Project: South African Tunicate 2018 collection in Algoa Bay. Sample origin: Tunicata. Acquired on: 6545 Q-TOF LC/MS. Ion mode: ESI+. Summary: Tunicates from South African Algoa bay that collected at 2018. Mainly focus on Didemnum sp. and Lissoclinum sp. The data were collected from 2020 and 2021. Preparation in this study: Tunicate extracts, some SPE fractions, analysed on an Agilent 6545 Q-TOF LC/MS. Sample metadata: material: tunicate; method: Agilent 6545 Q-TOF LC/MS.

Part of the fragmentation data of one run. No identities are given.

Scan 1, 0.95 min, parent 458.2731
big peaks [50-100%]	376.2995
mid-size peaks [15-50%]	290.1900, 320.2363, 377.3031, 458.2721
small peaks [0-15%]	55.0533, 69.0703, 81.0695, 95.0846, 103.0377, 105.0691, 121.0643, 157.0996, 219.1045, 264.1749, 276.1765, 277.1803, 278.1872, 321.2398, 334.2520, 335.2576, 378.3097

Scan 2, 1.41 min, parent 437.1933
big peaks [50-100%]	57.0691, 59.0479, 84.0804, 99.0063, 109.1013, 119.0838, 121.0642, 159.1161, 437.1970
mid-size peaks [15-50%]	87.0425, 99.0421, 109.0637, 125.1073, 133.0651, 142.0747, 145.1014, 162.0729, 165.0711, 204.0079, 220.0421, 261.1837, 285.1501

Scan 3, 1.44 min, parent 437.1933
big peaks [50-100%]	51.0239, 55.0171, 55.0533, 57.0698, 69.0702, 83.0849, 85.0278, 93.0702, 95.0839, 97.0634, 99.0804, 119.0844, 123.0803, 144.0802, 147.1138, 155.0867, 159.1153, 173.1293, 184.1206, 224.1414, 365.2093, 437.1887

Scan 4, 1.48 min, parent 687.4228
big peaks [50-100%]	687.4213
small peaks [0-15%]	89.0591, 97.0625, 117.0903, 121.0621, 217.1565, 273.1487, 274.1517, 300.2879, 301.2936, 302.1454, 311.1764, 330.1799, 351.1915, 382.2111, 383.2146, 399.3200, 401.1882, 469.1772, 533.3269, 599.3013, 654.3242

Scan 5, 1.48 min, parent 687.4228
big peaks [50-100%]	69.0687, 86.0970, 87.0801, 93.0683, 117.0703, 123.0418, 127.0295, 131.0468, 133.0612, 133.1033, 164.0456, 177.0860, 191.1030, 201.0135, 273.1400, 275.0265, 282.2769, 287.1741, 340.1799, 342.1807, 417.2090
mid-size peaks [15-50%]	121.0609

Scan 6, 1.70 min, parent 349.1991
big peaks [50-100%]	349.1991
mid-size peaks [15-50%]	57.0687, 69.0689, 75.0426, 93.0720, 95.0840, 99.0798, 105.0687, 107.0866, 124.0031, 125.0939, 137.1318, 145.1012, 161.1349, 173.1315, 175.1451, 177.1257, 189.0727, 197.0950, 199.1441, 219.1380, 237.1600

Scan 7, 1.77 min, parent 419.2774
big peaks [50-100%]	57.0687, 68.0579, 69.0697, 70.0644, 74.0597, 81.0592, 81.0695, 88.0216, 97.0655, 113.0439, 181.0668, 183.1159, 197.1645, 219.1393, 308.1723, 316.1734
mid-size peaks [15-50%]	123.0427, 123.0790, 134.0357, 174.1037, 258.1026, 369.2289

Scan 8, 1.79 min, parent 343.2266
big peaks [50-100%]	343.2227
mid-size peaks [15-50%]	80.0484, 83.0479, 109.1002, 122.9877, 137.0571, 151.0739, 169.1015, 247.1474, 287.1028
small peaks [0-15%]	69.0710, 72.0535, 89.0582, 95.0862, 109.0653, 125.0958, 133.1013, 135.1169, 214.9460, 257.2237, 284.2663, 304.2382

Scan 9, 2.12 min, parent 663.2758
big peaks [50-100%]	663.2760
small peaks [0-15%]	85.0272, 89.0578, 97.0651, 103.0403, 123.0803, 131.0698, 137.0973, 177.1096, 182.0871, 192.0739, 221.1373, 234.1845, 235.1189, 251.0676, 301.1058, 357.0783, 491.2376, 522.1945, 613.3469, 635.2892, 646.4327

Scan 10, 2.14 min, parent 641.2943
big peaks [50-100%]	641.2947
mid-size peaks [15-50%]	613.2963
small peaks [0-15%]	55.0545, 121.0592, 133.0851, 156.0575, 181.0821, 184.0721, 282.9068, 285.1400, 302.0470, 315.2262, 363.0920, 394.2275, 399.2700, 413.2077, 451.3096, 531.2560, 538.1714, 571.5244, 614.2985, 627.4601

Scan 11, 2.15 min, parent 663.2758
big peaks [50-100%]	663.2746
small peaks [0-15%]	85.0626, 89.0600, 115.0923, 121.0996, 123.0806, 133.0841, 145.0831, 177.1099, 191.0249, 201.0921, 305.1351, 309.1902, 331.8080, 335.1497, 387.2856, 445.1621, 455.2442, 473.2626, 485.2021, 545.1592, 636.2899

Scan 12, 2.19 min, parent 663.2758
big peaks [50-100%]	663.2739
small peaks [0-15%]	81.0316, 113.0571, 123.1158, 155.1045, 185.1310, 187.1446, 195.1021, 213.1614, 235.1193, 237.1155, 253.1042, 386.2225, 399.2148, 417.2438, 445.7404, 480.2628, 489.2452, 550.1927, 571.0389, 647.3292, 649.3630

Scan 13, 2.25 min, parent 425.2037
big peaks [50-100%]	425.2035
small peaks [0-15%]	55.0548, 61.0482, 67.0548, 68.0559, 79.0541, 89.0599, 93.0695, 95.0855, 98.9824, 99.0791, 137.0569, 142.0760, 147.1169, 155.0849, 173.1313, 180.0913, 207.1135, 313.8153, 328.2866, 407.1930, 408.1943

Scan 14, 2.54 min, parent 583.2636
big peaks [50-100%]	583.2630
small peaks [0-15%]	69.0326, 81.0704, 123.0382, 130.0840, 133.0831, 133.0997, 155.0091, 211.9134, 233.1877, 276.1769, 352.2091, 375.2904, 376.2944, 376.3167, 442.0864, 457.1885, 512.2039, 537.2183, 538.2114, 545.2328, 566.2437

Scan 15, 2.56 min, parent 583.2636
big peaks [50-100%]	583.2637
small peaks [0-15%]	75.0440, 76.0209, 85.1002, 127.0367, 204.0868, 207.0973, 225.9298, 245.1139, 257.0841, 276.1727, 306.2225, 347.1031, 353.2092, 393.1466, 406.1525, 419.1903, 453.1858, 537.2189, 538.2160, 566.2135, 575.3778

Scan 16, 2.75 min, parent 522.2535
big peaks [50-100%]	417.2078, 492.2402
mid-size peaks [15-50%]	418.2116, 435.2186, 493.2436, 522.2555
small peaks [0-15%]	74.0619, 99.0788, 129.0692, 136.9307, 140.1446, 140.9239, 184.0724, 200.0950, 285.1499, 417.7089, 419.2130, 436.2238, 439.2392, 443.1802, 505.1915, 508.2642

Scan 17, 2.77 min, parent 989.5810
big peaks [50-100%]	506.2856
mid-size peaks [15-50%]	419.2528, 507.2885
small peaks [0-15%]	189.9892, 274.9537, 294.9551, 401.2415, 402.2462, 420.2554, 488.2766, 499.2078, 508.2917, 517.2169, 519.2058, 520.2108, 797.4935, 798.4903, 799.4882, 815.5021, 816.5072, 817.4988, 818.4999

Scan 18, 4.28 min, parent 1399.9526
big peaks [50-100%]	1399.9500
small peaks [0-15%]	109.0633, 165.0524, 168.0994, 224.1624, 225.1673, 264.1333, 479.1611, 619.3731, 678.4183, 704.4307, 776.5666, 791.4955, 829.5498, 887.5474, 919.5851, 1014.6575, 1045.6875, 1141.7507, 1268.8544, 1269.8564, 1270.8765

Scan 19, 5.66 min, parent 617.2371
big peaks [50-100%]	541.2213
mid-size peaks [15-50%]	542.2244
small peaks [0-15%]	57.0692, 85.0998, 99.0798, 99.1166, 133.0870, 199.1106, 301.2693, 303.9280, 339.1973, 431.1631, 499.3610, 512.2128, 518.2316, 543.2256, 544.2299, 585.2048, 586.4060, 599.1566, 610.3990, 617.2371

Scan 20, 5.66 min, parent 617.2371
big peaks [50-100%]	73.0284, 83.0858, 95.0833, 97.0281, 107.0077, 112.0831, 123.0806, 123.1175, 142.0495, 142.9368, 190.0213, 193.0180, 239.0903, 367.2304, 427.1408, 497.1991, 512.2195, 513.1750, 513.2209, 515.3473, 527.1956, 542.2924

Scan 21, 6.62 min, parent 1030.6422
big peaks [50-100%]	1030.6422

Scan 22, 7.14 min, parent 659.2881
big peaks [50-100%]	55.0528, 120.0133
mid-size peaks [15-50%]	59.0478, 67.0531, 81.0685, 86.0967, 88.0746, 111.1190, 119.0771, 121.0666, 131.0900, 157.0999, 180.1391, 186.1278, 351.0829
small peaks [0-15%]	124.9995, 125.0826, 131.1576, 133.0668, 228.1016, 237.0580, 306.0898

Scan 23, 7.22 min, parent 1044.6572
big peaks [50-100%]	1044.6572
small peaks [0-15%]	97.0675, 138.1007, 178.0546, 184.0721, 375.2698, 391.2679, 558.3829, 586.3743, 613.3416, 651.5244, 657.4587, 658.4525, 689.4310, 721.4484, 728.4925, 800.4731, 862.4460, 931.5742, 965.7167, 1003.5300, 1026.6428

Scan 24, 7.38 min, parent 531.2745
big peaks [50-100%]	119.0852
small peaks [0-15%]	57.0696, 59.0497, 79.0539, 89.0586, 91.0542, 93.0700, 95.0103, 95.0495, 97.1008, 103.0535, 105.0687, 107.0843, 118.0720, 120.0886, 133.0643, 133.1005, 157.0994, 205.0863, 347.1624, 411.3045, 500.2295

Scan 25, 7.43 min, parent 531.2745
big peaks [50-100%]	119.0852
mid-size peaks [15-50%]	133.0647
small peaks [0-15%]	81.0319, 103.0396, 111.0429, 120.0877, 146.1034, 157.0855, 175.0958, 184.0763, 223.2056, 237.1648, 240.1496, 243.1010, 244.0991, 277.1064, 307.1175, 374.2403, 432.3173, 506.2237, 507.2694, 517.2849

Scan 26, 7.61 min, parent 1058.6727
big peaks [50-100%]	1058.6737
small peaks [0-15%]	682.7698

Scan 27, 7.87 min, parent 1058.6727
big peaks [50-100%]	1058.6704
mid-size peaks [15-50%]	184.0713, 945.5892, 947.5842
small peaks [0-15%]	185.9722, 270.2810, 433.2745, 562.3477, 618.4037, 657.4524, 672.4777, 721.4457, 743.5122, 796.6634, 814.4918, 825.3796, 831.5146, 832.4977, 834.5123, 843.3806, 899.5687, 946.5880

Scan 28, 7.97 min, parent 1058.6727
big peaks [50-100%]	1058.6726
small peaks [0-15%]	122.0642, 184.0727, 283.0947, 286.9920, 355.2323, 387.2139, 399.2084, 491.2530, 505.3212, 618.3859, 625.1185, 671.4864, 742.5128, 806.9794, 812.0493, 813.3719, 814.4896, 815.5038, 832.5069, 844.3190, 986.6883

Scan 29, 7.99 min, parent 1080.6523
big peaks [50-100%]	1080.6515
small peaks [0-15%]	59.0585, 140.0674, 281.1511, 355.1967, 401.2216, 439.2242, 483.1898, 600.1493, 742.5142, 841.4018, 901.7046, 983.6583, 1030.6102, 1037.4161, 1037.6962, 1062.6501, 1064.7786, 1074.1423, 1079.1299

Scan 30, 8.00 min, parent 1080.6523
big peaks [50-100%]	1080.6560
mid-size peaks [15-50%]	716.4897
small peaks [0-15%]	151.1138, 175.1309, 266.1491, 314.2103, 346.9789, 346.9987, 400.0409, 405.2424, 530.2019, 596.4349, 640.7446, 669.3235, 854.4598, 869.6695, 1030.6121, 1031.6276, 1049.6067, 1062.5314, 1062.6500, 1063.6418

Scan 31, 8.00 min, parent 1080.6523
big peaks [50-100%]	498.2693, 716.4910, 1062.6420, 1080.6530
mid-size peaks [15-50%]	165.1090, 184.0717, 300.1354, 369.1378, 499.2703, 562.2985, 612.3519, 685.4715, 710.5122, 719.4991, 733.4708, 806.5627, 822.4362, 899.5784, 906.5634, 921.5549, 1030.6229, 1031.6056

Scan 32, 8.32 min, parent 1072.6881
big peaks [50-100%]	1072.6879
small peaks [0-15%]	184.0715, 221.0838, 281.0506, 355.0706, 356.0727, 371.1058, 379.2127, 400.2854, 503.1031, 504.1131, 645.4119, 847.5274, 1048.4410

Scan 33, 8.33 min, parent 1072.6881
big peaks [50-100%]	1072.6881
mid-size peaks [15-50%]	828.5131
small peaks [0-15%]	184.0725, 207.0316, 209.8768, 266.1842, 268.9976, 355.0652, 439.3129, 594.3429, 625.4297, 672.3949, 685.4832, 756.5209, 757.5318, 814.5270, 829.5048, 830.5123, 846.5208, 847.5214, 959.6022, 960.6051

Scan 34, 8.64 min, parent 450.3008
big peaks [50-100%]	57.0695, 76.0150, 85.1023, 210.1892, 308.1861
mid-size peaks [15-50%]	57.0316, 88.0461, 89.0574, 224.1670, 331.1683, 436.2870
small peaks [0-15%]	81.0709, 142.9401, 293.1184, 344.1364

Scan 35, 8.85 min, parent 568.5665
big peaks [50-100%]	568.5652
small peaks [0-15%]	80.0532, 133.0851, 135.1113, 146.9818, 184.0732, 283.2638, 284.2664, 284.2953, 285.2954, 311.2940, 312.3242, 326.3009, 328.2822, 340.3500, 371.2238, 385.2724, 405.3686, 445.8884, 494.0829, 509.2718, 520.5043

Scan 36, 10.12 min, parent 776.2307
big peaks [50-100%]	355.0702, 356.0707, 371.1008, 372.0996, 429.0895
mid-size peaks [15-50%]	73.0456, 113.1055, 221.0848, 221.1396, 223.0614, 223.0815, 225.0640, 250.1496, 281.0505, 297.0875, 357.0678, 373.0973, 430.0910, 446.1220, 503.1088, 505.1039, 506.1042

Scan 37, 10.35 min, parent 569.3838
big peaks [50-100%]	569.3839
small peaks [0-15%]	89.0605, 163.1106, 175.1192, 177.1126, 179.1775, 255.2091, 279.1216, 285.2963, 329.1678, 401.2015, 513.3922

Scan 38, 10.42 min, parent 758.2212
big peaks [50-100%]	281.0504
mid-size peaks [15-50%]	282.0501, 297.0988, 341.0178, 355.0704, 429.0856, 430.0899, 503.1081, 504.1076, 505.1082, 758.2233
small peaks [0-15%]	147.0663, 207.0321, 208.0306, 221.0839, 223.0806, 283.0502, 342.0188, 415.0338, 416.0354, 431.0881, 506.1035

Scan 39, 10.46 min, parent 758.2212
big peaks [50-100%]	281.0508, 503.1075
mid-size peaks [15-50%]	73.0463, 221.0842, 282.0533, 355.0683, 416.0426, 429.0878, 430.0896, 504.1093, 505.1050, 758.2205
small peaks [0-15%]	59.0485, 147.0649, 207.0315, 283.0465, 295.1027, 343.0099, 356.0685, 415.0362, 431.0842, 506.1065

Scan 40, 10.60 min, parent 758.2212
big peaks [50-100%]	73.0469, 147.0648, 221.0840, 281.0500, 341.0172
mid-size peaks [15-50%]	207.0313, 267.0008, 282.0519, 326.9669, 327.9656, 342.0191, 355.0670, 415.0346
small peaks [0-15%]	74.0490, 208.0318, 222.0867, 268.9956, 283.0493, 284.0496, 343.0180, 357.0660, 416.0343

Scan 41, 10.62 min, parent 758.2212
big peaks [50-100%]	281.0502, 503.1082
mid-size peaks [15-50%]	73.0465, 147.0654, 175.1313, 221.0842, 236.0963, 282.0494, 283.0487, 297.1007, 341.0174, 342.0177, 355.0695, 356.0736, 415.0416, 429.0887, 430.0857, 431.0877, 504.1054, 506.1065, 758.2209
small peaks [0-15%]	177.1093

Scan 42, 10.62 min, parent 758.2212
big peaks [50-100%]	147.0646, 281.0518, 341.0176
mid-size peaks [15-50%]	73.0464, 207.0312, 221.0831, 282.0493, 283.0507, 342.0157, 343.0130, 355.0715, 416.0349
small peaks [0-15%]	74.0465, 148.0665, 208.0309, 266.9961, 268.0012, 326.9652, 328.9573, 357.0716, 415.0379, 430.0854

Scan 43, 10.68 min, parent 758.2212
big peaks [50-100%]	281.0501, 429.0885, 503.1078
mid-size peaks [15-50%]	81.0304, 148.0632, 282.0504, 341.0140, 356.0683, 357.0642, 504.1047, 505.1049, 758.2167
small peaks [0-15%]	73.0451, 222.0807, 283.0477, 296.0984, 353.2638, 355.0714, 415.0316, 431.0826, 433.0847, 691.3452

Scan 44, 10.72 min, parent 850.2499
big peaks [50-100%]	73.0469, 266.9976, 281.0497, 341.0173, 355.0691
mid-size peaks [15-50%]	207.0346, 221.0836, 224.0634, 268.9924, 282.0501, 342.0191, 343.0167, 356.0721, 371.0995
small peaks [0-15%]	144.0875, 149.0428, 223.0654, 223.0803, 297.0819, 317.1929, 431.0989, 432.0858

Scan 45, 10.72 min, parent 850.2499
big peaks [50-100%]	73.0462
mid-size peaks [15-50%]	74.0458, 207.0294, 266.9999, 267.9995, 281.0517
small peaks [0-15%]	83.0842, 95.0837, 96.0893, 147.0664, 208.0291, 209.0273, 265.0175, 268.9971, 282.0544, 283.1658, 324.9851, 339.0379, 342.0150, 344.0155, 355.0684, 357.0702

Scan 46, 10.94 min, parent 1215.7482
big peaks [50-100%]	1215.7465
small peaks [0-15%]	181.1224, 1108.8148

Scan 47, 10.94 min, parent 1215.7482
big peaks [50-100%]	1215.7474
small peaks [0-15%]	205.0215, 241.1199, 500.3913, 560.9903, 988.5790, 1160.7106

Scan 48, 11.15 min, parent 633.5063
big peaks [50-100%]	633.5153
mid-size peaks [15-50%]	87.0448, 254.1339, 321.2411, 354.3326
small peaks [0-15%]	135.1149, 148.1213, 217.1191, 235.1356

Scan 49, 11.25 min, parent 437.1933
big peaks [50-100%]	437.1918
small peaks [0-15%]	82.9436

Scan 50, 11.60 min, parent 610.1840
big peaks [50-100%]	355.0696
mid-size peaks [15-50%]	221.0842, 281.0510, 356.0691, 357.0698
small peaks [0-15%]	73.0463, 147.0666, 148.0674, 222.0859, 223.0822, 266.9975, 267.9973, 282.0509, 283.0495, 358.0684, 371.1012, 400.9852, 415.0379, 416.0386, 489.0562, 490.0517, 610.1813

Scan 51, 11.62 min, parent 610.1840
big peaks [50-100%]	73.0466
mid-size peaks [15-50%]	147.0643, 221.0838, 266.9998, 268.0001, 281.0504, 355.0704
small peaks [0-15%]	72.0818, 74.0519, 197.1232, 223.0864, 269.0022, 282.0499, 284.0484, 311.2924, 326.9653, 328.9780, 343.1515, 356.0747, 357.0654, 400.9851, 401.9855

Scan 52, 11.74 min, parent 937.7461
big peaks [50-100%]	937.7436
small peaks [0-15%]	195.1373, 371.3151, 553.5461, 597.4894, 657.4733, 657.5285

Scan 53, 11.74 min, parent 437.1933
big peaks [50-100%]	122.0688, 151.1093, 311.2915, 437.1883
mid-size peaks [15-50%]	57.0686, 62.0581, 67.0555, 213.1258, 276.8095
small peaks [0-15%]	122.0925, 185.0426, 244.1457, 271.1726, 361.9782

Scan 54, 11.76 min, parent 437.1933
big peaks [50-100%]	437.1929
small peaks [0-15%]	437.1517

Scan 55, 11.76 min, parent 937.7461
big peaks [50-100%]	937.7466
small peaks [0-15%]	91.0532, 229.0669, 337.2693, 419.1632, 505.0408, 593.5886, 639.4944, 640.4943, 657.5082, 670.5579

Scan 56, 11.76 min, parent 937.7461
big peaks [50-100%]	937.7457
mid-size peaks [15-50%]	57.0699
small peaks [0-15%]	81.0688, 87.0795, 113.0977, 147.1144, 321.2336, 323.2472, 327.1404, 336.2594, 337.2742, 419.2626, 619.5250, 639.4943, 640.5072, 642.4484, 651.4843, 657.5075, 658.5079, 659.3367, 743.4424, 903.8115

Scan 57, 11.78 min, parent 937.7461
big peaks [50-100%]	937.7484
mid-size peaks [15-50%]	657.5089
small peaks [0-15%]	69.0700, 89.0606, 215.1440, 287.1627, 321.2399, 322.2482, 355.0712, 609.5754, 621.6214, 629.2047, 639.5005, 640.4982, 658.5075, 683.4857, 880.7134, 903.8347, 907.6411

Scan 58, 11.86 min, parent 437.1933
big peaks [50-100%]	437.1934
small peaks [0-15%]	160.0811

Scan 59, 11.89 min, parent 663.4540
big peaks [50-100%]	439.2034, 495.2662
mid-size peaks [15-50%]	57.0699, 383.1404, 440.2069, 496.2680, 551.3291
small peaks [0-15%]	58.0734, 327.0776, 328.0818, 384.1425, 441.2086, 497.2722, 552.3311

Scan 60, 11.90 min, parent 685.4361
big peaks [50-100%]	88.0748, 232.9933, 685.4304
small peaks [0-15%]	233.2057
